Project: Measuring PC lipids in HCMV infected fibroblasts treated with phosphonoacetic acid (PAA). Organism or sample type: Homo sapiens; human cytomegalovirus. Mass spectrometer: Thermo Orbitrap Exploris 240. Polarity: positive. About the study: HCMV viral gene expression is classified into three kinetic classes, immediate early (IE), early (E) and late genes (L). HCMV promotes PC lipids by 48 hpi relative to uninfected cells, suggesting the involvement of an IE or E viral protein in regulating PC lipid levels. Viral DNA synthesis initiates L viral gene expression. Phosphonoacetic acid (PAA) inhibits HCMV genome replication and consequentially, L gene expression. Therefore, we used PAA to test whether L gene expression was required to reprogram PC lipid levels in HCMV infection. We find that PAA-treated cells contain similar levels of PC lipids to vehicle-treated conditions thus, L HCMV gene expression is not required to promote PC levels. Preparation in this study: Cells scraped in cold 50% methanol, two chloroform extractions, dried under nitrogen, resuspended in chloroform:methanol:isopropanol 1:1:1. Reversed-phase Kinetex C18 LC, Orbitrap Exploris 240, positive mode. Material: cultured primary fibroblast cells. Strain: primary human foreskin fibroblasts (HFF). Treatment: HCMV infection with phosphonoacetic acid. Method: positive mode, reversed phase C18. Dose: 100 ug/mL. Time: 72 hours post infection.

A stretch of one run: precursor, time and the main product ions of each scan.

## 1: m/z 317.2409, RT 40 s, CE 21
{"MZ": [303.8926,218.0073,208.0341,203.0854,126.0983,102.1277,50.9191],
 "ab": [146,161,147,999,155,696,173]}

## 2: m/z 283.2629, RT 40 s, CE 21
{"MZ": [283.2634,133.0856],
 "ab": [999,932]}

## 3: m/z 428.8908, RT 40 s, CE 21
{"MZ": [428.8912,375.0410,359.0287,345.3420,341.0168,128.1169,107.8821,69.1018],
 "ab": [455,340,999,432,579,401,410,358]}

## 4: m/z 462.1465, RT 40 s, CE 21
{"MZ": [422.8775,402.9622,245.6474,236.3660,220.4614,119.8188,116.2871,114.0376,86.7614,77.2471,75.8382,65.7003,63.3939,60.3949,55.2523],
 "ab": [822,960,807,790,898,806,841,838,799,961,999,912,902,865,789]}

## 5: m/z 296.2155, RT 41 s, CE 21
{"MZ": [296.2154,265.1417,207.1855,178.8106,137.8885,125.1072,90.9767],
 "ab": [999,61,503,69,64,321,295]}

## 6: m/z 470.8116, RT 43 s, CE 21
{"MZ": [261.2604,203.0854,202.1942,121.0711,100.9083,91.9035,55.9926],
 "ab": [191,999,196,187,177,197,183]}

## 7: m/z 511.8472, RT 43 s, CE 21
{"MZ": [343.1998,203.0850,172.1933,93.9477],
 "ab": [202,999,151,163]}

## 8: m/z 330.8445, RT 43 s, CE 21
{"MZ": [234.4526,222.4612,220.6973,173.6791],
 "ab": [967,940,987,999]}

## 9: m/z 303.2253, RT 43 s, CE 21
{"MZ": [102.1278,64.8842,55.0252,51.0333,50.0582],
 "ab": [999,270,264,266,310]}

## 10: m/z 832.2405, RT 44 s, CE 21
{"MZ": [832.2386,750.7536,597.8995,596.5501,429.0888,415.0383,359.0285,355.0699,347.6673,299.0616,295.1028,281.0513,246.1120,239.0955,225.0433,221.0843,202.0897,167.0560,149.0450],
 "ab": [999,48,55,51,68,81,126,539,48,205,47,69,55,59,74,113,64,42,74]}

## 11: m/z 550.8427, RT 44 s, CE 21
{"MZ": [527.2316,464.1363,236.0407,202.0777,122.0703,109.9657,85.9821,78.8784],
 "ab": [219,234,266,999,229,253,215,191]}

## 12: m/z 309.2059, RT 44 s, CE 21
{"MZ": [256.5612,202.0777,196.0908,101.2586,81.7674,68.8405,61.3493,54.6837,51.5233],
 "ab": [168,999,157,151,157,157,163,155,179]}

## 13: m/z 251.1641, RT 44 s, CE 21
{"MZ": [251.1637,236.7586,223.0754,203.0828,202.0774,152.1104,98.9843,89.8653,79.8937,76.0864],
 "ab": [899,129,205,153,999,134,188,138,138,131]}

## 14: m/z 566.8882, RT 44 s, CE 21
{"MZ": [534.5080,368.1231,273.0300,233.7330,203.0855,202.0774,175.0233,174.8619,129.1098],
 "ab": [184,171,187,173,325,999,154,189,176]}

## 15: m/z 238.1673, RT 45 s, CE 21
{"MZ": [238.1669,202.0778,184.0914,182.0818,140.9161,132.0890,131.0856,95.9551],
 "ab": [999,398,51,54,63,117,217,51]}

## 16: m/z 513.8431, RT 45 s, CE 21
{"MZ": [450.8530,222.2668,213.9194,203.0822,202.0776,118.1206,85.9793,73.9751,73.9724],
 "ab": [161,178,168,174,999,154,146,146,178]}

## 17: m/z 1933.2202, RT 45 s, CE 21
{"MZ": [483.2713,330.6459,280.6941,270.9164,202.0776],
 "ab": [200,138,157,175,999]}

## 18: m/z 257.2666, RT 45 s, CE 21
{"MZ": [257.2670,245.8160,234.8547,203.0808,202.0774,106.8990],
 "ab": [999,80,74,115,592,83]}

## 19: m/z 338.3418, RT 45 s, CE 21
{"MZ": [338.3417,285.3257,203.0853,202.0779,111.8518],
 "ab": [999,105,162,629,107]}

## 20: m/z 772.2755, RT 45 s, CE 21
{"MZ": [772.2700,509.0860,221.2097,221.0840,172.8296,172.1566,167.0654,156.8320,119.1396],
 "ab": [999,344,324,360,339,336,321,446,352]}

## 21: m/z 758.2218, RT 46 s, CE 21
{"MZ": [758.2215,503.1071,488.1468,429.0890,415.0371,392.4480,359.0287,355.0699,344.9749,341.0190,299.0616,281.0515,264.8502,239.0951,225.0430,221.0848,202.0777,167.0554,149.0449,141.9932],
 "ab": [999,95,24,92,142,20,189,130,23,20,331,103,22,49,44,44,126,32,45,19]}

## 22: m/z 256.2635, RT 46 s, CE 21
{"MZ": [256.2633,228.2551,202.0776,197.2488,194.0090,102.8882,88.0757,57.0136],
 "ab": [999,10,65,14,73,11,15,11]}

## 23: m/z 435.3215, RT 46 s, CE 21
{"MZ": [203.9364,203.0860,202.0776,56.9668,53.0265,51.9055],
 "ab": [147,153,999,151,153,147]}

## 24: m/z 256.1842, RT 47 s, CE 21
{"MZ": [256.1841,203.0849,194.0093,147.0864,78.9646,63.0161],
 "ab": [999,136,132,16,16,19]}

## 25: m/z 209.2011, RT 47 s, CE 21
{"MZ": [209.2011,203.0854,54.0159],
 "ab": [999,212,24]}

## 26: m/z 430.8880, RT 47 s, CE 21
{"MZ": [430.8875,208.9534,203.0854,158.9643,154.8312,129.0147,105.9498,98.9840],
 "ab": [180,211,999,278,97,107,106,255]}

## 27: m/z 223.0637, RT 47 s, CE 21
{"MZ": [223.0635,167.0596,149.0232,49.9322],
 "ab": [999,131,359,152]}

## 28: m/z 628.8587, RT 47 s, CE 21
{"MZ": [547.0272,239.2516,227.1295,225.0963,185.0598,173.0427,70.9906],
 "ab": [999,860,843,831,965,871,932]}

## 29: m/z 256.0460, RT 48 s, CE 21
{"MZ": [256.0457,248.9249,203.0852,194.0093,128.9354],
 "ab": [999,74,627,959,86]}

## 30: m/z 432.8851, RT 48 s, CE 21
{"MZ": [302.2241,273.5856,219.6104,195.1195,169.2392,108.7376,98.9841,88.2221,64.2728,63.6589],
 "ab": [518,547,471,658,509,568,999,459,527,437]}

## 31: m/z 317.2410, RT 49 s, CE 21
{"MZ": [314.8649,299.1613,266.0916,223.8767,182.2285,153.9305,102.1278,91.9822,57.9007],
 "ab": [243,277,278,242,291,290,999,274,242]}

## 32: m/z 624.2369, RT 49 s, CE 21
{"MZ": [624.2373,558.0659,392.9881,295.1032,239.0946,237.9780,229.9253,221.0832,214.8389,112.9795],
 "ab": [999,344,359,623,380,428,385,850,347,324]}

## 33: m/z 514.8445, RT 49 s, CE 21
{"MZ": [285.9489,251.9923,212.7796,82.0434],
 "ab": [999,801,952,866]}

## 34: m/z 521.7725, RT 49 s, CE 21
{"MZ": [469.4132,293.0836,247.0444,202.0897,178.1205,169.1667,157.0258,128.0042,102.8932,60.9223],
 "ab": [673,575,644,999,721,581,710,791,652,634]}

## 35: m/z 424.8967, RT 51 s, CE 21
{"MZ": [424.8963,381.2336,358.8537,296.7508,203.0852,158.9641,157.8643,90.9769,78.0435,54.9550,50.0152],
 "ab": [927,254,212,232,999,687,231,235,197,230,231]}

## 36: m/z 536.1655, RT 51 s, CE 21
{"MZ": [536.1649,415.0359,324.1423,314.2027,299.0613,186.1342,79.9467],
 "ab": [999,567,399,444,758,372,391]}

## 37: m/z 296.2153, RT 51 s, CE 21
{"MZ": [296.2152,207.1854,204.0203,203.1936,183.1576,168.1791,125.1074,118.1074,90.9766,84.9461],
 "ab": [999,398,55,63,58,58,236,52,133,62]}

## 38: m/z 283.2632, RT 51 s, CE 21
{"MZ": [283.2628,203.0850,127.9603,89.0596,57.0391],
 "ab": [386,999,137,232,139]}

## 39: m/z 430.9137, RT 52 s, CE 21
{"MZ": [229.2917,208.9524,203.0851,195.0403,158.9642,127.0904,102.1316,98.9842,87.9550],
 "ab": [130,180,999,125,556,133,165,342,121]}

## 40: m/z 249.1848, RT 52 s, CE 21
{"MZ": [249.1847,203.0853,107.9335],
 "ab": [999,740,124]}
